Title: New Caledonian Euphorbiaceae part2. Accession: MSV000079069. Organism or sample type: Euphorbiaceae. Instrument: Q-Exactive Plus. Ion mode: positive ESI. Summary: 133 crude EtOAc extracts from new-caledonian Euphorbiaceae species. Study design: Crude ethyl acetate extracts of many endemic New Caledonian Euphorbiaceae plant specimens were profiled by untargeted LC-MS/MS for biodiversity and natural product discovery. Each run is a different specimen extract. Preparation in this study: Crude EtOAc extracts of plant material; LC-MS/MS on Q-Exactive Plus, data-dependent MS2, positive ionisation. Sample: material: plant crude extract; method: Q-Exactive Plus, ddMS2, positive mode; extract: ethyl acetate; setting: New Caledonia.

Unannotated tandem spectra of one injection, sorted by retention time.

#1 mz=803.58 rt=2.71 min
strong (>30%): 803.5815
medium (5-30%): 63.9550
weak (<5%): 114.0919 153.0185

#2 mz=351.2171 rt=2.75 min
strong (>30%): 135.0806 149.0962 315.1956 333.2060
medium (5-30%): 83.0499 95.0860 107.0859 109.1015 114.0916 119.0859 121.0650 121.1014 123.0807 133.1011 136.0841 137.0963 141.0546 147.1171 151.1116 153.0910 155.0704 159.1166 161.0960 165.0910 173.1323 175.1117 179.1066 193.1226 199.1113 201.1274 255.1743 273.1848 297.1843 316.1988 334.2092 351.2166

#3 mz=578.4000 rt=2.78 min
strong (>30%): 578.3967
weak (<5%): 114.0919 153.0188 333.2145 334.2182 351.2244 380.2535 446.2950 457.3140 493.3366 494.3418

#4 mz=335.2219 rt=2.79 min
strong (>30%): 63.9380 93.0704 107.0859 119.0858 121.1013 123.0807 135.0806 135.1170 137.0961 147.0805 149.0961 165.0912
medium (5-30%): 81.0704 95.0860 105.0702 109.1014 121.0646 131.0855 133.1014 143.0855 145.1013 147.1169 157.1018 159.1171 161.0964 163.1118 171.1166 183.1161 197.1327 199.1119 199.1481 253.1952 281.1903 299.2009 317.2110 335.2213

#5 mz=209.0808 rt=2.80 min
strong (>30%): 93.0339 106.0416 121.0649 149.0597
medium (5-30%): 55.0186 64.0318 65.0391 75.0446 85.0288 91.0546 93.0702 95.0495 97.0652 103.0545 125.0598 134.0364 139.0754 145.0283 148.0518 150.0627 153.0545 153.0909 163.0749 177.0546 181.0860 185.9275 186.9271 191.0698 203.9382 209.0791
weak (<5%): 79.0547 131.0492 135.0438 137.0603 168.9160 185.9650

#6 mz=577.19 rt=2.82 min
strong (>30%): 153.0180
medium (5-30%): 114.0914 154.0623 215.1061 233.1167
weak (<5%): 59.0498 89.0600 139.0390 145.1010 154.0214 155.0706 171.1164 173.0960 175.0751 187.1114 191.1064 209.0956 213.0911 217.0853 227.1065 245.0801 251.1067 255.1015

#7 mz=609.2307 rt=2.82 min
strong (>30%): 412.1483
medium (5-30%): 114.0915 234.0859 363.1176 367.1132 379.1149 381.1300 382.1382 383.1458 394.1380 395.1423 397.1249 398.1302 411.1416 413.1529 609.2303
weak (<5%): 189.0524 204.0392 209.1644 219.0622 228.1586 364.1268 368.1220 380.1210 425.1562

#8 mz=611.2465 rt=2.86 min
strong (>30%): 189.0520 203.0676 217.0832 414.1639
medium (5-30%): 114.0915 190.0556 204.0742 383.1458 399.1409 413.1565 415.1696 611.2460
weak (<5%): 151.0387 159.0414 218.0865 233.0782 369.1309 385.1600 400.1462

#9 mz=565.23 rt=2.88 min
strong (>30%): 114.0914 141.0544
medium (5-30%): 209.1645 217.1220 228.1588 231.0649
weak (<5%): 96.0810 113.1073 142.0578 165.0545 171.1166 173.1321 189.1266 203.0701 207.0652 218.1252 226.1907 227.1749 249.0756 281.1375 322.2483 341.2424

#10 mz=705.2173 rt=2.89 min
strong (>30%): 151.0388 167.0701 181.0493 221.0805 303.0858
medium (5-30%): 107.0494 123.0441 139.0388 147.0439 152.0422 163.0387 165.0545 193.0493 193.0857 201.0545 233.0805 249.0753 285.0750 403.1387
weak (<5%): 114.0912 137.0596 153.0543 161.0598 168.0737 173.0594 179.0338 182.0528 183.0652 205.0858 207.0649 215.0692 217.0854 222.0833 243.0645 304.0891 387.1427

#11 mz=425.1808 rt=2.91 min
strong (>30%): 114.0900
medium (5-30%): 59.0490 69.0695 71.0488 89.0587 96.0797 97.0636 115.0932 147.0783 185.0938 191.0678 209.1618 226.1877 228.1564 322.2431
weak (<5%): 79.0536 95.0482 113.1062 121.0633 123.0424 137.0578 149.0578 153.0159 161.0572 163.0734 175.0732 197.0930 199.1094 213.0886 215.1033 217.1197 223.1088 241.1180 251.1028 269.1123 347.1437

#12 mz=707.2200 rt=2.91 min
strong (>30%): 151.0368 152.0402 167.0679 181.0469
medium (5-30%): 107.0480 123.0424 124.0455 139.0370 147.0419 163.0367 165.0523 168.0712 182.0504 193.0466 193.0830 201.0517 221.0776 222.0810 233.0772 249.0716 303.0818 304.0853 305.0876
weak (<5%): 140.0402 148.0454 153.0416 153.0525 166.0556 173.0574 194.0502 234.0813 250.0751 285.0713 286.0751 403.1320 404.1353

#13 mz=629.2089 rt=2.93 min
strong (>30%): 629.2132
medium (5-30%): 114.0905 169.0451 192.0370 201.0500 256.1042 429.1472 445.1423
weak (<5%): 87.9965 151.0368 167.0684 181.0477 191.0298 206.0529 207.0615 209.1647 228.1092 257.1104 288.0946 301.1000 328.1890 343.1129 418.1536 446.1507 614.1897

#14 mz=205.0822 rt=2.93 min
strong (>30%): 117.0688 145.0632 173.0578
medium (5-30%): 115.0532 146.0664 155.0585 161.0578 174.0610 190.0602 205.0833
weak (<5%): 103.0535 118.0719

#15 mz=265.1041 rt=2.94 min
strong (>30%): 145.0632 173.0578 217.0834
medium (5-30%): 117.0689 146.0667 174.0610 190.0603 203.0676 205.0835 218.0871
weak (<5%): 131.0843 147.0787 155.0586 157.0631 159.0788 175.0733 187.0733 191.0650 206.0870

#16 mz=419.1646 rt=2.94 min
strong (>30%): 161.0579 167.0684 180.0760 181.0474
medium (5-30%): 55.0179 81.0331 105.0690 107.0485 114.0904 123.0430 133.0633 151.0371 153.0529 154.0604 155.0674 162.0613 165.0529 167.0325 168.0719 173.0578 177.0530 179.0682 181.0813 182.0510 182.0918 191.0685 193.0841 205.0836 208.0700 210.0855 233.0775 315.0822 319.1146 330.1060
weak (<5%): 137.0577 194.0903

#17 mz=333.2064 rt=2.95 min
strong (>30%): 135.0805 173.0962 215.1430 233.1170 315.1953
medium (5-30%): 69.0706 93.0702 95.0859 107.0859 119.0858 121.1012 133.1011 145.1013 147.0804 149.0961 159.0805 161.0961 171.1170 175.1118 185.1323 187.1116 189.1270 197.1325 199.1114 201.1276 213.1275 215.1069 216.1466 231.1384 249.1483 255.1740 269.1900 297.1839 314.1829 316.1991 333.2062

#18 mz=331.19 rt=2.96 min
strong (>30%): 171.1167 313.1796
medium (5-30%): 83.0496 157.1011 161.0961 183.1168 185.1323 187.1117 189.0910 195.1162 197.1323 199.1118 209.1317 211.1118 211.1481 213.1272 223.1480 225.1289 225.1635 226.1686 234.1401 239.1792 249.1637 253.1586 267.1743 269.1894 285.1859 295.1692 314.1826 315.0870 316.0223 316.0895
weak (<5%): 149.0959 241.1583 277.1577 296.1722

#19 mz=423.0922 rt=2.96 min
strong (>30%): 316.0211 331.0446
medium (5-30%): 114.0916 317.0249 332.0479 359.0397
weak (<5%): 288.0267 303.0491

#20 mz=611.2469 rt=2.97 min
strong (>30%): 189.0522 203.0678 217.0834 414.1643
medium (5-30%): 190.0556 204.0744 399.1410 413.1564 415.1705 611.2460
weak (<5%): 114.0915 218.0867 233.0784 369.1292 383.1458

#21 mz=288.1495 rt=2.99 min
strong (>30%): 195.0914 288.1489
medium (5-30%): 94.0654 196.0949

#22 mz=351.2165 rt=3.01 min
strong (>30%): 107.0856 121.1012 135.0802 143.0852 149.0959
medium (5-30%): 93.0701 95.0857 105.0700 109.0649 109.1011 114.0914 119.0854 123.0805 133.1010 135.1168 136.0835 137.0958 145.1010 147.0803 147.1163 157.1008 159.1165 161.0959 175.1118 179.1065 193.1219 201.1272 227.1425 255.1741 257.1898 269.1887 271.1684 297.1832 315.1962 333.2053 351.2138

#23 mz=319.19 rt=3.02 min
strong (>30%): 69.0705 71.0496 81.0704 93.0703 95.0859 97.0651 105.0703 107.0859 109.0647 109.1011 119.0855 121.1011 131.0855 133.1011 135.0806 135.1167 145.1011 147.1168 157.1008 159.1166 161.0959 163.0753 171.1169 173.1325 177.1269 185.1325 187.1114 189.1271 197.1322 199.1477 205.1223 217.1223 218.1257 283.2050 301.1786 319.1897

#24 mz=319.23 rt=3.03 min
strong (>30%): 69.0705 71.0497 81.0703 93.0702 95.0857 105.0701 107.0858 109.0653 109.1013 119.0854 121.0650 121.1012 123.0804 131.0853 133.1010 135.0804 135.1164 145.1010 147.1167 157.1011 159.1167 161.0963 161.1324 171.1165 173.1324 177.1272 185.1321 187.1122 189.1271 199.1480 217.1228 218.1257 265.1937 283.2054 301.2155 319.2264

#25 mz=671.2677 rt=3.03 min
strong (>30%): 189.0519 233.0781 234.0855 247.0937 429.1516 443.1670 444.1729
medium (5-30%): 114.0915 205.0467 216.0756 219.0628 232.0701 235.0912 430.1542 445.1793 457.1821 459.1607 671.2594
weak (<5%): 190.0562 202.0597 203.0675 248.0966 249.0726 413.1550

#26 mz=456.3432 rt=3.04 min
strong (>30%): 114.0915 228.1591
medium (5-30%): 115.0949 209.1644 227.1752 245.1857 341.2418 358.2693
weak (<5%): 69.0702 96.0810 113.1075 115.0754 132.1018 211.1804 226.1911 229.1623 340.2592

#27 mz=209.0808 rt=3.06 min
strong (>30%): 106.0415 121.0648 149.0595 177.0543
medium (5-30%): 55.0185 75.0445 85.0288 91.0545 93.0338 93.0702 95.0495 97.0651 103.0544 125.0597 134.0362 139.0753 145.0282 148.0517 150.0629 153.0545 153.0908 163.0750 181.0856 191.0699 203.9379 209.0804
weak (<5%): 65.0391 79.0547 122.0672 131.0492 137.0597 151.0750 166.0621 167.0708 185.9275 186.9267

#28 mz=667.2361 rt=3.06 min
strong (>30%): 425.1199 440.1433
medium (5-30%): 114.0914 203.0670 205.0470 441.1474 667.2335
weak (<5%): 176.0438 219.0628 231.0620 249.0730 426.1237 439.1332 453.1523

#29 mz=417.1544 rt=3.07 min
strong (>30%): 167.0700 181.0492
medium (5-30%): 168.0733 173.0595 191.0699 205.0856 233.0804
weak (<5%): 103.0544 107.0492 114.0913 131.0491 145.0645 161.0595 163.0750 174.0631 182.0524 192.0735 235.0960

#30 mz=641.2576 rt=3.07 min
strong (>30%): 189.0520 233.0781 234.0855 247.0937 399.1411 413.1566
medium (5-30%): 63.9166 114.0914 216.0756 232.0701 248.0969 414.1597 429.1507 444.1749 445.1820 641.2584
weak (<5%): 63.9128 167.0705 175.0361 190.0559 202.0588 203.0676 217.0828 219.0629 235.0906 400.1445 415.1748 430.1564 443.1684 457.1834
